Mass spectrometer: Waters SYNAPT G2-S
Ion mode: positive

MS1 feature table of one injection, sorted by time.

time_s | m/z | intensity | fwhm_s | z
374 | 133.029 | 6.3e2 | 4 | -
374 | 214.250 | 3.7e2 | 2 | -
375 | 411.102 | 6.6e2 | 3 | -
375 | 686.179 | 8.6e2 | 4 | -
375 | 687.185 | 6.4e2 | 8 | -
375 | 141.034 | 6.3e2 | 4 | -
375 | 951.261 | 4.0e2 | 11 | -
376 | 875.244 | 8.1e2 | 6 | -
376 | 800.235 | 3.9e2 | 4 | -
377 | 909.236 | 6.5e2 | 5 | -
377 | 801.234 | 4.1e2 | 3 | -
377 | 982.269 | 5.6e2 | 5 | -
379 | 908.244 | 8.8e2 | 5 | -
379 | 949.280 | 3.9e2 | 3 | -
380 | 800.228 | 6.6e2 | 11 | -
380 | 980.265 | 5.8e2 | 3 | -
381 | 1022.290 | 8.2e2 | 4 | -
381 | 1055.278 | 7.2e2 | 1 | -
381 | 240.264 | 5.3e2 | 6 | -
382 | 113.004 | 5.6e2 | 1 | -
382 | 1129.286 | 8.0e2 | 3 | -
382 | 523.248 | 6.9e2 | 3 | -
382 | 263.100 | 6.1e2 | 13 | 1
382 | 361.085 | 4.1e2 | 3 | -
382 | 762.207 | 4.0e2 | 3 | -
383 | 455.107 | 5.1e2 | 4 | -
383 | 875.246 | 8.7e2 | 18 | -
383 | 835.219 | 7.9e2 | 17 | -
383 | 1170.312 | 4.7e2 | 3 | 1
384 | 800.234 | 4.2e2 | 1 | -
384 | 455.111 | 3.9e2 | 2 | -
384 | 612.169 | 5.6e2 | 12 | -
384 | 161.042 | 5.3e2 | 5 | -
384 | 948.278 | 5.9e2 | 4 | -
385 | 336.092 | 5.0e2 | 10 | -
385 | 910.232 | 4.1e2 | 1 | -
385 | 523.250 | 5.7e2 | 3 | -
385 | 983.253 | 5.7e2 | 4 | -
385 | 98.974 | 4.7e2 | 5 | -
385 | 1129.296 | 4.4e2 | 7 | -
